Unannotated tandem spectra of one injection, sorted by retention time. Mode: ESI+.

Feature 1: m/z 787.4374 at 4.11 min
strong (>30%): 133.082 89.057 177.108
medium (5-30%): 784.401 87.041 784.902 785.411 155.065 175.092 131.068 137.056 525.274 481.248 134.086 569.297 287.141 111.042 393.209

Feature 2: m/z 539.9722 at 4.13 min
strong (>30%): 133.082 89.057
medium (5-30%): 177.108 87.041 111.041 137.056 537.290 155.066 99.042 134.085 95.046 538.290 113.057 481.251 525.273 73.026 437.222 91.045

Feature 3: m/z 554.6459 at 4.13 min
strong (>30%): 133.082 89.057 177.108
medium (5-30%): 481.248 87.042 525.275 437.225 137.056 111.041 155.066 113.056 349.173 149.056 95.047 227.122 551.303 131.068 393.198

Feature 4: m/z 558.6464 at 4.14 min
strong (>30%): 133.082 89.057 337.097 481.250 177.108 525.275 149.056 227.122
medium (5-30%): 437.224 87.041 393.197 349.174 335.176 226.118 137.056 342.172 249.104 315.125

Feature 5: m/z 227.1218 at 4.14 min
strong (>30%): 163.108 135.113 93.067 145.097 95.083 107.082 79.052 117.066 121.061 105.067 81.068
medium (5-30%): 107.045 91.052 121.098 95.047 149.056 105.039 130.074

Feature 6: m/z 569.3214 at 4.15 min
strong (>30%): 133.082 89.058 177.108
medium (5-30%): 525.274 481.249 87.042 437.225 393.199 113.056 111.041 349.174 155.067 137.056 305.149 567.293 526.280 239.144 243.116

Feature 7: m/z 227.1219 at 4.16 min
strong (>30%): 93.067 135.114 145.097 163.108 95.082 107.082 79.052 91.051 117.067 107.046 81.068 105.067
medium (5-30%): 121.061 105.041 119.082 95.046 121.099 149.057

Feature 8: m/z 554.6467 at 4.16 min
strong (>30%): 89.057 133.082 136.072 249.153
medium (5-30%): 177.108 149.057 277.149 87.042 86.094 227.121 551.303 155.067 213.156 99.042 279.163 113.057 137.056 134.087

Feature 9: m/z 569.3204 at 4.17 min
strong (>30%): 133.082 89.057 177.107
medium (5-30%): 87.042 155.067 137.055 525.273 481.249 113.056 437.224 393.200 111.042 95.046 99.041 90.061 175.092 221.133 156.074

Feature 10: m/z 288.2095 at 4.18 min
strong (>30%): 85.026
medium (5-30%): 288.209 144.099 229.138 86.030
weak (<5%): 127.109 145.102 167.105 105.033 97.063

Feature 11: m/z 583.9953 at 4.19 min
strong (>30%): 133.082 89.057 177.108
medium (5-30%): 87.042 525.273 155.065 481.249 137.056 569.301 437.223 581.353 111.041 113.056 239.143 393.199 95.047 221.135 131.068

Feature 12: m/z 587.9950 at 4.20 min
strong (>30%): 89.058 133.082 177.107
medium (5-30%): 481.248 569.297 87.042 525.272 437.226 393.196 349.176 137.057 155.067 111.041 131.067 134.087 365.129 305.150 113.056

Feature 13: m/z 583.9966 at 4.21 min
strong (>30%): 133.082 89.057 372.281 581.350 177.108 354.267
medium (5-30%): 87.042 337.245 582.354 267.150 102.065 355.255 581.281 111.041 337.097 283.167 113.056 155.067

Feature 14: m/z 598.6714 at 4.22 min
strong (>30%): 133.082 89.057 177.108
medium (5-30%): 87.041 595.327 134.086 155.067 113.056 525.276 309.138 283.167 481.249 99.042 596.332 95.047 137.055 102.065 175.092

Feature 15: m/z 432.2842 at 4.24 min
strong (>30%): 146.077
medium (5-30%): 128.067 432.283 246.164 318.182 147.082
weak (<5%): 87.041 98.057 125.092 228.154

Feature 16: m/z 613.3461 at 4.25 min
strong (>30%): 133.083 89.058
medium (5-30%): 177.108 87.041 611.322 137.057 113.056 613.338 155.067 111.040 525.274 175.094 481.248 283.168 569.291 95.048 337.094 611.279

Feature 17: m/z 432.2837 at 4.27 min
strong (>30%): 146.077 128.067
medium (5-30%): 432.281 318.183 246.162 209.112 123.078 87.042 173.113 147.078
weak (<5%): 300.172 125.094 155.102 129.070 319.188 139.070 116.067 228.156

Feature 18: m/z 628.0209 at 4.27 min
strong (>30%): 133.082 89.057 177.108
medium (5-30%): 87.042 415.310 151.035 525.275 613.323 155.065 131.067 569.295 113.056 137.056 397.298 221.131 111.042 209.072 393.201

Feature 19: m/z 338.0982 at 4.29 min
strong (>30%): 336.177 335.172
medium (5-30%): 338.098 107.084 85.026 131.081 95.083 91.053 109.098 137.094 105.068 180.095 178.118 135.075 125.091 121.097 161.086 105.031

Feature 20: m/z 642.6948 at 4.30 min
strong (>30%): 133.082 89.057 149.056 156.078 177.107
medium (5-30%): 187.102 384.180 337.093 342.174 335.176 183.088 131.068 87.041 525.274 137.055 181.043 639.312 613.319

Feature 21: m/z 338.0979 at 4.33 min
strong (>30%): 336.176 335.173
medium (5-30%): 338.096 97.064 161.092 85.028 109.059 81.069 119.081 93.068 145.098 320.174
weak (<5%): 147.114 178.118 126.052 107.082 149.055 302.171

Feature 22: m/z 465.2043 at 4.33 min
strong (>30%): 465.202 204.038 463.218 463.250
medium (5-30%): 125.092 156.007 227.120 139.071 107.081 186.030 209.127 279.082 133.098 124.082 245.133 126.019 145.096 335.226

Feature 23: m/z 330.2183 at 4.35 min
strong (>30%): 149.055 209.111
medium (5-30%): 105.030 125.056 127.108 191.100 163.107 181.118 295.182
weak (<5%): 150.060 121.097 210.114 155.103 277.173 135.113 95.083 149.093 183.133

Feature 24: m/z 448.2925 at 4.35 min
strong (>30%): 412.270 245.133 125.093 337.242 227.130 213.158 145.096 133.097 319.232 157.097 225.154 189.109
medium (5-30%): 413.283 147.111 157.082 431.227 141.087 243.168

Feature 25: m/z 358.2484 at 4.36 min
strong (>30%): 163.070 105.030
medium (5-30%): 209.114 125.056 163.107 105.065 151.073 161.090 107.083 135.114 135.075 155.101 109.063 153.086 137.056 164.074 201.119 95.048

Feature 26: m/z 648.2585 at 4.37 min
strong (>30%): 648.258 337.095 394.165
medium (5-30%): 309.079 156.072 620.264 395.169 335.171 338.098 227.108 149.056 577.226 549.231 422.159
weak (<5%): 327.090 602.252 310.080 184.070

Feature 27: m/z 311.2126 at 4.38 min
strong (>30%): 149.056 105.031
medium (5-30%): 125.093 123.077 121.097 125.057 149.093 107.083 165.125 105.066 209.110 163.108 85.026 137.091 95.082 135.112 81.067 145.098

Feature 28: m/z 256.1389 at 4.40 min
strong (>30%): 85.025 162.108 91.051 144.097 105.066 131.081
medium (5-30%): 117.067 93.066 79.053 145.097 119.081 107.084 107.045 103.035 105.042 95.084 163.111 109.063

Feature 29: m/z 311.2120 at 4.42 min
strong (>30%): 149.055 105.030
medium (5-30%): 135.077 125.093 123.076 107.082 95.082 125.056 133.097 119.082 131.082 121.097 105.067 145.096 152.102 149.093 85.026
weak (<5%): 97.099

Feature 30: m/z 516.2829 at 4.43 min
strong (>30%): 462.254 337.242 126.018
medium (5-30%): 463.257 227.136 319.233 208.058 338.247 209.127 213.157 199.142 464.256 159.113 227.172 320.237 295.232 145.097 241.188

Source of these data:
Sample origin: Homo sapiens
MS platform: maXis
Preparation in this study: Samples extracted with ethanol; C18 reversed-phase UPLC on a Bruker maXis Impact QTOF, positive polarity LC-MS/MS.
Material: feces
Clinical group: healthy late preterm infant
Method: C18 RP-UPLC maXis Impact positive mode
